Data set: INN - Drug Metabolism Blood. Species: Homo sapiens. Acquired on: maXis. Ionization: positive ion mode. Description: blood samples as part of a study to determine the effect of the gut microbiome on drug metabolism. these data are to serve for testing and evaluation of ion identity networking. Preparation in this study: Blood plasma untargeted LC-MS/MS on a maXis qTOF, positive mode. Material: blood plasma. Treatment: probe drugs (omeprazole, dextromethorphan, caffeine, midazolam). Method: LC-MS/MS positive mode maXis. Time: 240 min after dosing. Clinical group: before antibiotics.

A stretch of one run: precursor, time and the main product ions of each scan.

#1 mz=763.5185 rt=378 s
strong (>30%): 101.0695
medium (5-30%): 162.0486 265.0290 301.2155 310.9271 360.9377 532.6246 591.9788 602.4877 723.0268

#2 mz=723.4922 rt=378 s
strong (>30%): 685.4357 686.4385
medium (5-30%): 551.3233 607.3867 663.4554 664.4604 665.4667
weak (<5%): 552.3348 608.3904 687.4424

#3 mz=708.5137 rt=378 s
strong (>30%): 608.4004 663.4533 664.4602
medium (5-30%): 107.9659 383.1421 495.2691 551.3250 553.3201 607.3877 664.9718

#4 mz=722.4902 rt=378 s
strong (>30%): 685.4368
medium (5-30%): 495.2675 551.3234 607.3914 663.4543 664.4580 686.4428 687.4429
weak (<5%): 552.3318 608.4028

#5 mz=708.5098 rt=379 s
strong (>30%): 551.3313 607.3938 663.4562 708.5056
medium (5-30%): 439.2000 552.3270 608.4000 664.4683 687.0060 687.1063

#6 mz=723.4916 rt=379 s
strong (>30%): 685.4368
medium (5-30%): 607.3892 663.4547 664.4551 686.4392 687.4351
weak (<5%): 439.2043 495.2668 551.3315 665.4869

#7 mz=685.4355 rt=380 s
strong (>30%): 685.4358

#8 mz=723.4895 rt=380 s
strong (>30%): 685.4344 686.4409
medium (5-30%): 495.2713 607.3940 663.4558 664.4608
weak (<5%): 439.2034 551.3264 608.3878 687.4407

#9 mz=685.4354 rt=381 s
strong (>30%): 685.4357
weak (<5%): 665.4719

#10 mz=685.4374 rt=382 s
strong (>30%): 685.4370

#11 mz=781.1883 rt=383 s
strong (>30%): 781.1863
medium (5-30%): 116.1073 124.0867 175.0347 223.0632 299.0834 345.1101 355.0703 356.0705 431.0925

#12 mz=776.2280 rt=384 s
strong (>30%): 223.0652 266.9974 281.0529 355.0689 356.0692 359.0214 371.1034 373.1037 429.0839 445.1104

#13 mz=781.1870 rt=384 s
strong (>30%): 781.1872
medium (5-30%): 299.0605 355.0718 356.0719 371.1063 430.0815 447.1227
weak (<5%): 223.0616 285.0065 373.1014

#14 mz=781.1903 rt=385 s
strong (>30%): 781.1890
medium (5-30%): 355.0669 356.0706 357.0717 371.1007 445.1227 663.4508
weak (<5%): 124.0858 372.1045 373.0877

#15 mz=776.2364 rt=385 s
strong (>30%): 223.0637 297.0868 299.0615 355.0711 356.0691 359.0290 371.1091 429.0888
medium (5-30%): 372.1027 373.0961

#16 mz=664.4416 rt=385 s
strong (>30%): 495.2677 551.3304 552.3311 607.3896
medium (5-30%): 327.0787 383.1400 439.2027 496.2678 608.3942 609.3957

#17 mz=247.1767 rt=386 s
strong (>30%): 124.0863
medium (5-30%): 80.9464 148.0840 162.9063 167.9178
weak (<5%): 82.9463 117.9616 165.1176 206.1151

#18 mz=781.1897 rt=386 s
strong (>30%): 781.1831
medium (5-30%): 80.9464 167.0576 178.0238 225.0588 355.0747 371.1024 372.1009 663.4473 779.5010

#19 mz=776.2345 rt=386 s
strong (>30%): 224.0647 299.0675 355.0690 356.0719 359.0348 371.0997 429.0847 445.1245
medium (5-30%): 298.0844 723.8185

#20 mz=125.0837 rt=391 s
strong (>30%): 83.0574

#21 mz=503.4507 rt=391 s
strong (>30%): 503.4525
medium (5-30%): 80.9473 107.9663 167.9210 347.0969 349.8371 378.0067 382.2978 501.3351 501.3749

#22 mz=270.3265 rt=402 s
strong (>30%): 191.0032 195.0957 243.1465

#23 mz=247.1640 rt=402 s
strong (>30%): 124.0870
medium (5-30%): 80.9453 125.0915 148.0856 247.1614
weak (<5%): 90.9751 107.9643 129.9869 135.1043 235.8966

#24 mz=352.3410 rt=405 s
strong (>30%): 329.3218 352.3396
medium (5-30%): 90.9737 93.0383 97.1026 99.0611 105.0720 286.9987 309.2948 330.3257

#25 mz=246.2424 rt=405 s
strong (>30%): 124.0862
medium (5-30%): 80.9448 82.9416 126.1102 129.9389 176.9674 180.9767 189.1129 194.8719 206.1408

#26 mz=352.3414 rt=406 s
strong (>30%): 329.3237 352.3451
medium (5-30%): 75.0268 76.0303 127.0935 133.1066 231.2137 311.3222 330.3354 347.3443

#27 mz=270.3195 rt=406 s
strong (>30%): 135.0012 151.8884 156.9922 190.0073 196.9898

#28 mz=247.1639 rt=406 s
strong (>30%): 124.0882
medium (5-30%): 80.9452 148.0888 158.9643 189.1137 206.1442 207.1444
weak (<5%): 80.9225 129.9292

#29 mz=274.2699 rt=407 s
strong (>30%): 80.9473 151.1051 184.1619
medium (5-30%): 150.0987

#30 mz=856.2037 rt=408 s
strong (>30%): 856.2034
medium (5-30%): 187.9922 281.0480 299.0894 355.0637 356.0679 357.0612 371.1033 373.1096 375.0966

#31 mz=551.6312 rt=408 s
strong (>30%): 551.6317
medium (5-30%): 185.0350 238.9654 285.9988 298.3531 299.3459 407.2783 409.8415 513.0158 549.2869

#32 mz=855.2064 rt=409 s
strong (>30%): 372.1028 855.2032
medium (5-30%): 355.0708 357.0753 371.1068 373.1074 374.0850 429.0872 446.1155 447.1141

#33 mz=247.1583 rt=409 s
strong (>30%): 124.0865
medium (5-30%): 80.9451 90.9730 125.0909 148.0841 165.1153 189.1174
weak (<5%): 129.9888 188.0277 228.2191

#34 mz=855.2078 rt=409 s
strong (>30%): 855.2060
medium (5-30%): 223.0663 241.0969 343.0218 355.0714 356.0719 357.0746 373.1054 445.1208 852.2471

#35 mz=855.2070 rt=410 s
strong (>30%): 855.2071
medium (5-30%): 355.0754 371.1190 372.1076 373.0974 374.0874 445.1184 446.1268 447.1231 505.1099

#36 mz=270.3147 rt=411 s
strong (>30%): 270.3174
medium (5-30%): 132.9884 213.1149
weak (<5%): 196.0766 211.9469

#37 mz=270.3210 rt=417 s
strong (>30%): 133.9825 148.0861 217.1302

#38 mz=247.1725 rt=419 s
strong (>30%): 124.0860
medium (5-30%): 80.9451 95.0997 107.0600 125.0870 165.1105 185.1367 190.0047 230.8907 247.1704

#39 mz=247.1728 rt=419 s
strong (>30%): 124.0862
medium (5-30%): 80.9482 165.1135 181.1623 189.1141 204.8680 206.1322
weak (<5%): 125.0818 245.0402

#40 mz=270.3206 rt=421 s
strong (>30%): 80.9467 186.2234 254.2495

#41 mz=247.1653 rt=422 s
strong (>30%): 124.0859
medium (5-30%): 80.9457 125.0957 149.0908
weak (<5%): 129.9455 164.9543 189.1063 198.8654

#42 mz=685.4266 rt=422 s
strong (>30%): 122.9557 243.9387 286.8316 288.8277 348.8279 352.8852 382.1583 441.7481 510.0769 553.4136

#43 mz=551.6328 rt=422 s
strong (>30%): 551.6282
medium (5-30%): 260.9226 265.1970 298.3524 300.8714 315.1997 466.3294 491.2346 546.5181 549.3422

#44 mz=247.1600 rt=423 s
strong (>30%): 124.0872
medium (5-30%): 125.0849 138.0689 163.9636 165.1069 185.8845 189.1240 197.0641
weak (<5%): 181.9772 230.1496

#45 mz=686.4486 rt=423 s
strong (>30%): 82.9456 182.8929 276.8824 321.2129 349.8383 356.9141 380.2884 470.1309 573.1631 627.1897

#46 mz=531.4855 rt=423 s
strong (>30%): 531.4927
medium (5-30%): 80.9461 80.9756 158.9648 196.8702 208.8921 293.8759 361.8773 381.8029 506.9919

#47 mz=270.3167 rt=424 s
strong (>30%): 270.3177
medium (5-30%): 186.2196 214.9916
weak (<5%): 82.9444 129.9950 211.2009

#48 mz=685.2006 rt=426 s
strong (>30%): 226.9483 355.0780 358.9919 429.0899 475.0034 568.8337
medium (5-30%): 281.0640 287.9568 360.0286 551.7635

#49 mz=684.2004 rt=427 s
strong (>30%): 359.0275 429.0883 684.2010
medium (5-30%): 149.0477 239.0990 341.0179 355.0754 356.0723 430.0971 431.0939

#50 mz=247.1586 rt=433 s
strong (>30%): 124.0872
medium (5-30%): 80.9445 125.0860 165.1129 189.1140 206.1393
weak (<5%): 118.9665 234.8575

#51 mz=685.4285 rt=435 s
strong (>30%): 239.0960 341.0204 355.0705 359.0283 429.0893 430.0898 431.0852
medium (5-30%): 299.0627 357.0634 360.0284

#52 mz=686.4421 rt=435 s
strong (>30%): 221.0842 239.0945 341.0177 355.0695 359.0291 429.0861 430.0888 684.1989 686.4479
medium (5-30%): 431.0852

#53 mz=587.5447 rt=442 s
strong (>30%): 587.5495
medium (5-30%): 80.9447 134.9988 189.0100 200.9504 216.9242 299.1336 390.7679 464.8263 585.4438

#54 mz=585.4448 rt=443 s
strong (>30%): 80.9465 132.9856 184.8867 186.8907 190.9211 208.8992 216.9167 228.9523 400.7579 461.7523

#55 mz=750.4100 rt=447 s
strong (>30%): 226.9570 709.3841 711.3816
medium (5-30%): 147.1178 216.9251 294.8369 298.0647 472.9719 710.3784 712.3820

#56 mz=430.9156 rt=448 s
strong (>30%): 226.9519
medium (5-30%): 90.9750 96.9151 158.9646 184.8862 198.1466 307.8634 311.2894 428.3575
weak (<5%): 360.9482

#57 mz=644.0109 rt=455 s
strong (>30%): 644.0095
medium (5-30%): 80.0517 185.1101 324.8543 361.8185 459.7370 522.1698 528.2428 532.1313
weak (<5%): 210.9593
